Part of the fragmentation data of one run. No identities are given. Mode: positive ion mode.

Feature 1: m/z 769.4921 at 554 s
major (>15%): 767.5297	769.4840
minor (<15%): 115.0738	134.0955	184.0610	189.0901	195.0060	226.9535	228.1477	229.1559	255.1239	315.1442	372.1927	390.0094	400.1959	430.9127	431.7336	479.4702	511.3833	528.2034	536.6716	538.2634	580.2244	590.1760	597.5918	634.8784	766.4449	767.4449

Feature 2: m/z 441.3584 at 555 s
major (>15%): 441.3530
minor (<15%): 129.0688	139.1082	159.0777	173.0969	173.1296	191.0962	193.1154	241.1617	277.2351	279.2070	281.0424	309.2178	324.1953	329.2352	385.3505	399.2811	401.2561	402.1456	405.8739	409.7081	421.3309	421.4085	423.2327	431.3330	438.2259	438.3426	439.3048

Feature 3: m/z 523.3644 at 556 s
major (>15%): 163.1136	223.1332	523.3593
minor (<15%): 125.0621	158.0978	167.0471	167.0736	195.0953	195.1425	220.9992	224.1312	249.1515	269.7050	270.3138	271.1615	303.9837	322.9317	349.3447	386.2342	420.1962	468.2631	507.4143	508.3989	520.3251	520.3615	520.4218	521.3124	521.3994

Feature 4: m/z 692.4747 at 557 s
major (>15%): 692.4694
minor (<15%): 105.0665	135.1163	163.1169	168.0751	174.0777	187.1496	189.0822	193.1017	198.0783	239.1447	266.0665	271.0894	286.2042	287.2152	291.1920	299.2415	301.1243	315.2280	319.2478	331.1920	376.2088	565.2318	576.4537	640.3425	689.4445	689.4970	690.4196

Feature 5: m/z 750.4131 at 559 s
major (>15%): 709.3790	710.3822	711.3763	712.3812
minor (<15%): 137.0571	185.1155	209.1556	214.0569	228.1777	319.1548	341.1385	359.2299	369.2386	377.2125	398.2672	406.2184	424.2688	427.3309	437.2802	441.2847	448.7242	511.2618	575.2780	577.5141	608.3530	614.2727	634.3824	747.4579

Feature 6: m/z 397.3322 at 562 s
major (>15%): 397.3265
minor (<15%): 123.0781	145.1009	153.0488	156.0872	199.1497	217.0465	230.0791	237.2189	249.0447	255.1783	270.1530	275.2439	283.1685	313.1677	316.8343	327.2378	339.1918	343.3408	345.2722	350.4206	356.3167	358.1260	365.3179	375.1711	379.0010	381.3216	395.1798

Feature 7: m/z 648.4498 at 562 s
major (>15%): 648.4427
minor (<15%): 55.9427	149.0933	191.1128	193.0270	223.1138	241.1632	249.1201	279.2404	288.1333	299.1796	311.2336	312.8825	375.2096	392.2122	422.2467	424.2162	441.3063	442.2710	450.2355	463.3149	505.3397	537.1890	577.0751	609.3031	645.2701	645.4059	646.4601

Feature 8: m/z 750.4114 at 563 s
major (>15%): 709.3784	710.3848	711.3757	750.4095
minor (<15%): 103.0546	131.0867	156.0947	158.9648	191.1238	199.1554	219.1022	226.9549	253.1033	272.0767	301.1519	397.2795	444.2798	488.2396	513.0823	579.7700	597.7630	669.2063	712.3785	729.4283	747.4973	748.3962	748.4986	748.5822

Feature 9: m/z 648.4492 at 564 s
major (>15%): 645.4199	648.4473
minor (<15%): 130.0772	149.1037	174.1410	181.0713	226.9535	358.1831	358.3413	362.9410	392.2243	423.1886	428.3066	476.2609	476.3087	514.8699	517.3635	521.8934	527.2220	542.0396	547.2416	629.3267	639.9458	642.3193	645.2688	645.4502	646.2633	646.4314

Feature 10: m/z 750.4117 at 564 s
major (>15%): 709.3785	710.3791	711.3796	712.3961	747.5549
minor (<15%): 135.0795	184.0740	199.1136	213.1397	233.1447	288.1304	355.1799	355.2286	363.2520	388.2071	409.3295	415.1411	427.2433	495.2489	501.3665	560.3790	668.4919	690.3416	695.3445	746.2040	747.4364	748.5610	750.4009

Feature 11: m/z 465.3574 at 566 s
major (>15%): 463.2803	465.3540
minor (<15%): 150.1182	199.2060	215.1302	219.1127	220.1421	220.9460	228.9515	255.0194	256.1171	256.1776	267.2235	275.1317	288.1570	289.1512	294.1543	307.1497	330.8264	333.3070	397.3247	397.7359	406.8210	422.7950	435.6677	445.3124	461.7313	463.7817

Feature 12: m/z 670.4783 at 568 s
major (>15%): 291.1808	502.2838	670.4730
minor (<15%): 133.0997	143.0847	147.0905	149.0983	160.0709	171.0815	189.1398	252.8703	256.9333	277.1670	338.9116	344.2065	358.8724	361.1608	399.2543	453.3143	454.3176	485.2983	500.6087	503.3198	545.8359	601.3937	620.4604	667.4672	668.4402

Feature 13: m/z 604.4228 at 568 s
major (>15%): 601.4129	604.4193
minor (<15%): 90.8765	107.0856	109.1010	131.0846	185.0970	211.1121	221.1160	237.1577	258.2301	263.9737	266.1706	272.1359	298.1273	340.3347	354.2500	355.1383	361.2478	368.1530	377.2114	438.3431	467.7984	551.2805	570.8579	597.6904	602.4024	602.4634

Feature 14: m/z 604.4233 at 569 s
major (>15%): 604.4160
minor (<15%): 158.9599	165.9302	185.0997	187.0925	195.0927	223.1555	243.1782	253.1763	255.1510	283.0682	289.1513	290.1573	294.1169	306.2018	345.6534	383.1949	386.1953	415.1880	415.8344	463.7180	542.0298	573.8386	601.4078	601.4669	602.3536	602.4037	602.4957

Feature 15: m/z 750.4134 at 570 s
major (>15%): 709.3796	710.3926	711.3808
minor (<15%): 150.1426	151.1050	166.0353	175.1139	234.0296	259.1328	285.1437	309.1097	347.2267	385.2390	397.3313	416.1632	421.3028	507.3867	537.3738	579.3199	644.9443	709.4661	712.3845	713.3798	724.8563	747.4410	747.5441	748.5653	750.4151

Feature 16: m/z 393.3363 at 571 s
major (>15%): 145.1009	393.3323
minor (<15%): 97.0962	130.1223	181.0522	211.1524	226.0874	227.1001	241.0042	256.0501	257.1819	260.1106	263.1754	276.1328	336.1653	345.2573	370.1686	391.1348	391.2057	391.2496	391.3242

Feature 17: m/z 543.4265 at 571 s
major (>15%): 543.4212
minor (<15%): 126.0366	129.0688	133.1019	136.0827	197.9690	198.0979	209.1559	245.1154	267.0901	271.2532	273.1906	287.2404	303.2658	304.2266	317.0999	317.2027	351.1474	370.3027	401.0888	411.1154	471.2048	495.3365	504.2128	508.2967	524.8475	540.7882	541.4178

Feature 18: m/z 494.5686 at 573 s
major (>15%): 494.5659
minor (<15%): 107.0752	148.1107	167.0985	174.8768	183.1093	200.1142	201.0839	224.0303	226.9516	240.2632	242.2806	270.3137	300.3718	317.1956	347.6949	358.2277	360.2231	366.9667	376.2368	455.3045	468.2242	471.8055	475.7259	491.7331	492.2142	492.2937	492.7562

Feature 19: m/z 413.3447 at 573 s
major (>15%): 413.3398
minor (<15%): 125.0599	125.1307	133.0973	145.0937	155.0867	157.1008	159.1154	161.0947	173.1362	175.1113	180.0894	185.1348	190.0879	200.1199	214.1329	225.1769	241.1988	251.1818	259.2415	317.7240	325.1349	326.2412	335.1844	362.0499	373.8383	375.2789	395.3310

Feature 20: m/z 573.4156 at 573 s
major (>15%): 573.4075
minor (<15%): 125.0287	147.0758	157.1008	181.1245	197.1298	221.1382	235.0932	244.2095	245.1194	247.1282	252.8721	253.1032	259.0236	289.2700	296.2229	301.1760	318.2847	352.2932	368.1343	395.3024	435.3103	447.0863	526.2801	531.3465	533.7946	543.3692	561.8017

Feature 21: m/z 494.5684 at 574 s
major (>15%): 494.5664
minor (<15%): 101.0962	121.0640	152.0558	182.1010	204.0755	226.9493	227.1423	242.2862	271.3158	301.2178	331.1705	347.2056	376.2284	421.9200	431.3253	438.2390	445.3463	451.2923	452.1679	460.2403	467.2133	476.2111	476.7210	477.2193	483.8567	492.2501	492.7467

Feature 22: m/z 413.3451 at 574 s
major (>15%): 413.3398
minor (<15%): 95.0849	125.1290	125.1602	141.0683	145.1011	173.0971	185.1241	187.1470	204.0868	211.1497	216.9235	227.1633	249.0135	253.1969	255.2040	258.2365	259.0976	261.1101	271.2098	296.0965	297.9796	299.2728	307.2999	315.2601	378.7302	408.3964	411.2934

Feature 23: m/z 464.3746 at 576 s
major (>15%): 242.2107	270.2409	423.3185	464.3701
minor (<15%): 53.9073	135.1141	185.0969	219.1333	226.2282	228.9274	243.2224	270.0354	271.2454	298.2737	347.1238	395.3005	396.0350	396.2212	400.7542	424.3257	425.3250	428.8651	429.3104	443.1019	445.1235	447.3643	461.2777	462.7455

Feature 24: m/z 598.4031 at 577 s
major (>15%): 595.3735	596.3831	598.3971
minor (<15%): 133.0903	157.0982	158.9646	161.1123	167.0881	189.0902	203.0642	218.1678	226.9569	259.1355	295.2199	297.1894	301.1412	301.1689	309.2107	313.2766	314.2496	389.2906	392.7381	412.9249	497.2205	499.2551	549.2936	550.3033	562.3675

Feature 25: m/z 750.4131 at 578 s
major (>15%): 709.3796	710.3864	711.3746	712.3723
minor (<15%): 108.0556	141.0538	158.9656	220.0148	224.0986	288.1938	309.1687	321.2313	356.0534	369.2442	401.2599	422.2545	457.1193	457.2810	475.1267	489.1631	489.2467	621.3719	649.5001	679.3814	679.4644	680.3986	695.3507	696.3455

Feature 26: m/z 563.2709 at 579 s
major (>15%): 503.2422	504.2470	563.2653
minor (<15%): 151.0779	177.0865	201.0612	213.1234	226.9440	243.1398	245.1962	314.8426	378.8806	419.1154	443.9186	460.3035	461.2234	474.2025	476.2525	479.2491	488.2151	503.5276	507.2675	531.2327	543.7539	560.3351	561.2495	561.3187	561.3855

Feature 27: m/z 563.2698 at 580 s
major (>15%): 503.2430	504.2426	505.2587	563.2650
minor (<15%): 95.1003	141.0705	158.9673	205.1685	295.9969	329.2787	362.9300	364.3067	393.1133	426.7162	459.1603	475.2096	480.2534	488.2223	493.3436	495.2259	503.4088	531.2355	532.3610	560.3777	561.2399	561.3366	561.4006	561.4525

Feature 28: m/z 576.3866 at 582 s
major (>15%): 364.3064	521.3876	530.5345	533.2563	551.2947	552.3064	552.8087	561.2870	562.2761	573.3234	573.4031	573.4382	573.9187	574.4255	576.3833
minor (<15%): 147.0806	276.1491	383.1384	386.3825	460.2651	463.6916	476.2510	483.0988	500.1405	529.2700	573.8329	573.8663	574.2954

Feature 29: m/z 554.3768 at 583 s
major (>15%): 551.3585	552.3718	554.3689
minor (<15%): 151.1073	167.0701	267.1095	276.1625	280.2089	318.1640	327.2413	341.1241	346.1861	379.2915	429.2729	430.3333	437.2266	501.7131	509.1540	514.3586	516.2607	520.3340	524.4598	537.9963	539.8166	542.8867	543.8926	551.6279	551.8309

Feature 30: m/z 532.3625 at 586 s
major (>15%): 521.8636	532.3568
minor (<15%): 111.1140	120.9849	194.1095	210.1125	329.2446	364.0139	364.1999	367.7904	381.1890	411.1957	437.2430	443.3191	450.7165	453.7935	470.3533	471.7878	501.3607	512.7256	520.2565	529.1498	529.3279	529.8149	529.8983	530.3185	530.3726	530.8465

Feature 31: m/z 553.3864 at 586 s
major (>15%): 220.9339	223.1343	253.0112	301.2828	305.1956	309.7183	330.2650	391.9812	465.2613	492.2447	504.8829	518.3471	520.4653	523.3571	525.5220	533.4263	535.3448	550.6212	551.0598	551.3507	551.3849	551.4462	553.3831
minor (<15%): 111.0532	227.1178	402.2970	539.4880	543.3894

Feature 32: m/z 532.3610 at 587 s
major (>15%): 393.3409	532.3550
minor (<15%): 195.1229	205.2082	210.1096	217.1812	221.1292	260.1297	276.1591	286.2242	339.3252	355.1115	394.2226	397.2067	399.2015	439.2513	446.2490	449.7623	465.2223	477.8377	521.3573	529.3406	529.3814	529.4365	530.3312	530.3754	530.5285	530.8279

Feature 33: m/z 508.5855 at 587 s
major (>15%): 301.2665	508.5816
minor (<15%): 153.0905	163.0990	167.0907	218.0973	238.9107	243.1623	270.2202	270.2804	277.2648	301.2138	350.2266	373.9036	375.1978	391.6937	437.2556	439.3431	443.2354	451.2408	460.2224	465.3301	475.2136	500.8440	503.2387	505.2722	505.8092	506.7541

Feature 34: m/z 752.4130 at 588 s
major (>15%): 709.3782	710.3773	711.3798	712.3782
minor (<15%): 51.9411	163.1523	179.0492	209.1212	233.1198	241.1616	254.1713	330.2109	390.2180	391.1046	421.2859	439.0970	507.7581	535.3864	545.7468	605.3530	622.3497	661.8585	662.2989	669.4580	694.3372	713.3829	749.2117	749.5247

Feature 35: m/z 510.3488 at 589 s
major (>15%): 508.5801	510.3435
minor (<15%): 158.9624	171.0946	185.1268	211.1526	241.1249	285.2860	289.2326	302.2826	302.9474	307.2511	328.1136	333.3581	336.2532	373.2131	385.1674	408.1471	425.1804	453.7860	467.8028	499.8484	507.2972	507.3298	507.7590	507.8058	508.2659	508.3299

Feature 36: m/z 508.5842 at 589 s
major (>15%): 493.5520	508.5793
minor (<15%): 107.0857	109.1035	111.0387	149.0959	165.0188	184.8895	188.1012	210.1128	232.1254	242.2543	267.0448	271.1749	276.1463	284.3388	343.2083	349.1962	373.2234	395.0417	425.6935	461.2271	467.3423	478.2301	487.9279	499.2560	499.3591	506.3159

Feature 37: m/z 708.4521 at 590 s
major (>15%): 493.3138	519.3290	708.4484
minor (<15%): 139.0356	160.0810	167.0707	179.0654	203.1751	205.1601	221.1295	245.1281	333.9361	377.1670	395.0930	410.1478	451.1526	520.3327	521.3430	611.2984	613.2732	620.3464	626.8521	641.3708	642.2935	676.8741	705.4926	706.4919	706.6281

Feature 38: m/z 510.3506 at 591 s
major (>15%): 507.3246	508.5813	510.3465
minor (<15%): 123.1179	155.0695	177.0868	186.0758	226.9533	251.0811	271.2240	276.1462	281.0994	299.1867	382.6716	412.6587	441.3442	453.7878	465.3523	467.3457	472.2167	472.7921	499.8654	507.2433	507.3776	507.7555	508.2964	508.3359	508.3735

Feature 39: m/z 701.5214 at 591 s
major (>15%): 109.0989	158.9651	216.1403	430.9142	588.4415	701.5150
minor (<15%): 143.0847	173.1259	218.1339	226.9528	227.1183	374.2029	387.2129	392.2223	421.1332	423.1382	484.2901	521.9157	566.8784	589.4417	602.4517	671.5043	686.4421	697.5446	699.4034	699.4319	699.4406	699.4996

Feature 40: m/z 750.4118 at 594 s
major (>15%): 709.3818	710.3849	711.3773	712.3815
minor (<15%): 95.0482	109.0597	187.0738	215.1454	311.1291	315.1829	369.2551	403.2052	412.1906	477.3565	526.2953	620.4219	652.2596	653.3139	663.2952	696.3742	709.4529	709.4686	713.3889	716.4962	746.4417	747.3777	747.4720	748.5607

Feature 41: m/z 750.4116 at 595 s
major (>15%): 709.3796	710.3813	711.3801	712.3795
minor (<15%): 123.1183	196.1699	210.1040	234.1270	251.0905	291.0869	301.0899	343.2524	347.1609	450.2146	476.2560	487.1850	520.2073	573.2950	621.9037	681.4669	684.4312	694.3896	695.3414	710.2698	710.6041	727.8867	747.4818	750.4127

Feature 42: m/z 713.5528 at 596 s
major (>15%): 713.5475
minor (<15%): 136.0782	169.1011	193.1654	222.1577	251.1063	268.1386	279.2206	286.2178	289.2190	328.2036	345.2177	362.3305	383.2831	457.3201	469.4701	508.3529	537.2769	556.3177	577.8742	695.5590	710.4073	710.4770	710.5265	710.6626	711.4185	711.5044	711.6655

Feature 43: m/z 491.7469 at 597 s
major (>15%): 123.1223	132.9873	138.1336	181.0845	195.1093	208.1269	212.0556	212.1051	220.9313	242.2833	261.2387	270.3163	274.1687	343.1419	358.2091	374.2148	451.3496	477.3034	479.4015	480.7489	482.7234	483.7559	484.2308	488.3322	489.3224	489.3593	489.3942	491.7411

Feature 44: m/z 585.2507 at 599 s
major (>15%): 585.2460
minor (<15%): 153.0560	159.1153	207.0971	222.1929	245.1055	249.2643	265.1581	284.2041	291.0933	306.0795	310.9209	378.8961	407.3627	419.2866	424.2158	427.3080	475.7690	483.1778	484.1909	524.3684	539.1876	540.1354	553.8339	582.3970	582.9058	583.3474	583.4255

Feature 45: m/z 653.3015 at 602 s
major (>15%): 579.2603	580.2609	651.3154	653.2967
minor (<15%): 131.0822	362.9257	411.2285	421.2283	447.8886	460.2143	465.2236	480.2498	485.3240	503.2440	504.2455	535.2719	559.2670	560.2753	587.2361	589.2478	594.2852	621.2728	633.2993	649.4499	650.4432	651.3727	651.4185	651.4729

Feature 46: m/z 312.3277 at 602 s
major (>15%): 312.3261
minor (<15%): 214.2146	237.1239	237.2189	246.7447	273.1315	276.1725	295.2476	305.9788	310.1427	310.1988

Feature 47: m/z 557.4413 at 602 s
major (>15%): 553.8860	557.4360
minor (<15%): 145.1033	191.0826	196.1252	199.1470	203.1835	218.9212	248.1410	251.0683	265.9692	267.1649	352.9025	357.3528	440.9218	472.1948	489.9343	491.9495	492.3690	498.1890	499.6960	525.3812	528.8265	532.6734	533.2385	554.3091	555.2405	555.3729

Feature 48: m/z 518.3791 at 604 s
major (>15%): 305.1335	306.1313	361.1930	362.1944	417.2565	473.3177	474.3198	518.3732
minor (<15%): 163.1099	174.0805	188.0384	190.0799	203.0419	225.0655	234.1180	236.0924	237.9462	241.1775	249.0648	250.0668	278.2737	367.3219	372.9044	475.3213	490.2564	515.2671	515.3492	515.4794

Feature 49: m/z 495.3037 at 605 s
major (>15%): 495.2992
minor (<15%): 134.0981	152.0213	155.0670	158.9634	160.1137	178.0282	226.9497	236.1228	242.2789	246.0200	273.1447	278.7917	297.2310	326.2975	360.3282	376.2345	377.3640	382.2161	397.1368	422.2346	437.2416	459.4120	483.7562	492.7514	493.2613	493.3057	493.7611

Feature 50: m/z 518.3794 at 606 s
major (>15%): 157.1034	175.9524	178.9855	180.1002	181.1273	225.0750	246.8542	249.0658	260.2327	272.1457	276.0039	300.1754	305.1292	306.1404	328.0845	347.0645	361.1895	382.8350	417.2639	451.3701	452.3760	455.2156	473.3199	474.3234	474.3641	499.7272	516.3729	518.3784

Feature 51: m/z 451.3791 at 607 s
major (>15%): 413.2591	451.3758
minor (<15%): 178.1371	192.1764	205.1914	258.0350	265.2557	271.1125	277.3381	304.2893	334.0161	337.2100	382.3329	385.1830	386.8957	401.3083	407.2267	414.3382	422.2920	449.2523	449.3425	449.4133

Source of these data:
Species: Cyanobacteria
Instrument: maXis
Preparation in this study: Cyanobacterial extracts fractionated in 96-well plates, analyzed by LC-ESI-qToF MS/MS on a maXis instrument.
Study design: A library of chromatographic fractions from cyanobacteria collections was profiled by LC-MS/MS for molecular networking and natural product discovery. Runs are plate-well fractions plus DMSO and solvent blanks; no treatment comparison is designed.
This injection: method: LC-ESI-qToF MS/MS, maXis
Project: Cyanobacteria
MassIVE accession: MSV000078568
